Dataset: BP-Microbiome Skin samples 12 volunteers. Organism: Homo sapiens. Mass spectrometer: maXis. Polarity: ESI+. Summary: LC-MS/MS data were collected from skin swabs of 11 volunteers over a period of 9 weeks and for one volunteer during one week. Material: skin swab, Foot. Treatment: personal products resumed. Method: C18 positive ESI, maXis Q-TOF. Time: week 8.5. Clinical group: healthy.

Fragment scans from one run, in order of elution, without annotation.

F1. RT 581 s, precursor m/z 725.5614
90.978	38.3
125.095	29.6
133.082	26.8
158.956	18.9
171.139	21.8
179.176	32.1
198.089	25.1
216.925	18.9
218.846	20.6
221.146	33.7
230.865	23.5
235.210	19.8
250.891	29.2
252.149	25.1
302.832	25.9
309.277	100.0
310.287	19.3
313.187	23.0
317.873	28.0
333.188	21.4
344.897	20.6
351.239	26.3
352.813	17.7
377.216	23.0
416.763	23.9
432.848	21.4
434.877	19.8
488.800	20.6
523.478	26.8
540.845	22.6
557.344	18.1
657.545	23.0
707.732	21.8
720.514	25.1
722.308	19.8
723.599	25.1

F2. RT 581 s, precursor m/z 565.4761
80.962	21.0
158.961	36.0
187.025	17.6
200.945	15.7
226.959	24.3
268.958	20.2
284.815	20.2
285.820	20.6
293.942	19.8
303.230	15.4
310.312	15.0
324.915	15.4
326.882	14.2
327.889	17.6
336.808	19.5
346.784	21.4
352.792	22.9
352.847	16.5
362.921	20.6
391.736	17.6
395.922	20.2
397.014	19.8
426.818	17.6
442.877	20.6
447.731	17.6
467.694	23.6
468.722	16.5
495.335	14.6
498.832	20.2
555.033	18.3
562.396	16.5
563.373	19.1
563.406	17.2
563.437	18.3
563.480	23.2
565.478	100.0

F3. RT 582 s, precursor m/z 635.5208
90.978	13.4
107.082	10.6
175.125	12.5
197.977	11.1
200.905	10.2
226.880	10.9
226.943	11.3
227.199	41.1
232.930	10.9
241.217	9.4
243.121	10.9
255.234	91.7
256.231	21.5
269.242	14.0
281.257	15.7
295.263	11.3
298.246	11.3
298.864	9.8
303.078	9.8
318.200	10.9
331.203	11.3
333.813	9.6
352.795	9.4
355.028	13.4
400.825	13.6
403.298	9.6
417.388	10.4
421.309	9.8
450.348	13.4
469.786	13.0
564.502	9.1
618.519	12.3
626.922	11.9
632.408	9.4
632.557	11.9
635.523	100.0

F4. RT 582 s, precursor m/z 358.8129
80.946	30.4
85.101	38.4
120.985	34.4
163.072	100.0
184.887	29.6
185.880	31.2
190.900	52.0
209.914	28.0
213.864	41.6
224.071	56.0
231.064	22.4
244.844	20.8
252.872	46.4
310.831	16.0
341.113	29.6
357.222	23.2

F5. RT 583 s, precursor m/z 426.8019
90.975	100.0
91.061	21.4
184.887	43.9
190.020	45.9
190.901	50.0
216.942	45.9
232.057	42.9
233.908	40.8
242.845	29.6
252.879	53.0
258.895	32.7
258.943	16.3
279.861	55.1
280.803	52.0
287.172	73.4
311.287	39.8
311.831	33.7
379.832	24.5
382.284	33.7
385.732	38.8
424.342	44.9
424.960	16.3
425.284	24.5

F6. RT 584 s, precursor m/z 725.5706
87.042	33.9
124.086	33.9
135.119	43.5
177.112	32.7
206.894	38.7
216.917	28.0
221.136	29.8
233.172	41.1
265.255	31.5
277.877	33.9
295.093	29.2
302.751	45.8
309.276	100.0
340.974	39.9
349.180	27.4
355.325	32.7
379.240	46.4
404.154	26.2
423.116	26.2
439.289	40.5
443.131	28.6
488.770	27.4
520.334	38.1
534.712	39.3
549.491	30.3
554.778	32.2
573.352	31.5
611.407	31.5
654.346	44.0
680.730	36.3
680.891	31.5
717.309	34.5
722.577	35.7
722.648	40.5
723.576	29.2
725.575	88.1

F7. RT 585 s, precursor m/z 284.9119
80.946	21.3
116.969	30.0
168.041	50.2
210.884	5.6
216.922	100.0
218.918	26.9
223.861	25.9
240.852	20.3
251.917	26.4
258.762	29.4
258.887	21.3
261.898	23.9
279.898	29.4

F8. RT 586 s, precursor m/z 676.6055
111.112	15.8
133.122	15.2
158.969	19.2
168.033	18.5
184.889	21.3
190.020	17.3
216.928	17.9
222.126	18.8
226.956	26.1
234.227	14.0
238.165	14.6
255.231	42.8
256.230	15.2
269.247	21.3
283.263	100.0
284.284	21.0
295.086	14.3
302.231	17.6
308.264	19.2
310.282	17.3
311.123	15.5
340.827	15.2
353.277	13.7
365.803	14.0
379.239	19.8
402.804	15.5
494.867	14.3
529.428	15.5
540.430	15.5
543.716	14.6
636.511	17.6
673.988	15.5
674.489	28.3
674.539	15.5
674.983	19.5
676.600	33.1

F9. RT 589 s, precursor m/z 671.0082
103.070	13.8
120.985	12.2
133.086	13.6
135.106	11.8
138.906	12.0
173.113	13.8
175.131	11.8
184.889	23.4
195.932	11.8
200.948	15.7
215.157	15.7
218.914	13.4
229.144	14.1
269.252	13.8
274.184	16.3
283.261	100.0
287.155	11.3
300.971	11.6
310.274	12.0
315.228	14.1
349.811	13.4
351.255	15.9
415.271	11.6
447.286	12.0
457.263	11.3
464.870	12.5
506.656	12.7
507.233	14.1
509.380	11.6
532.458	17.2
660.031	17.7
667.614	11.8
668.444	15.2
668.536	35.8
669.033	47.8
671.010	58.3

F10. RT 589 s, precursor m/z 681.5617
117.094	17.2
140.068	20.4
215.930	17.6
216.922	28.7
218.920	19.0
221.093	22.2
226.958	21.1
231.197	15.8
243.270	15.8
259.840	19.4
263.958	19.7
282.973	19.0
284.274	25.1
286.812	17.2
308.886	19.4
330.819	15.8
342.870	21.9
356.858	19.4
362.264	24.7
377.812	19.0
388.803	19.0
458.757	27.2
459.745	17.2
486.965	22.2
499.761	20.4
500.788	18.6
533.423	17.9
551.333	19.4
567.737	22.9
583.366	20.1
606.955	21.9
678.437	20.4
678.494	16.5
679.454	28.3
679.991	23.7
681.557	100.0

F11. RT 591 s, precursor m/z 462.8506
90.982	44.8
127.149	36.6
128.953	23.1
158.966	32.8
183.225	13.4
184.883	32.8
196.072	4.5
200.954	43.3
204.978	41.0
226.956	100.0
226.985	51.5
227.952	32.1
249.973	29.1
256.814	16.4
282.980	29.9
284.916	26.1
294.935	44.0
295.106	11.9
326.876	17.9
346.798	14.9
381.706	4.5
415.863	29.9
419.377	35.8
420.086	32.8
421.358	15.7
447.392	32.8
461.280	45.5

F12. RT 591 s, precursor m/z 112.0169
99.509	78.9
109.514	100.0
112.015	21.1
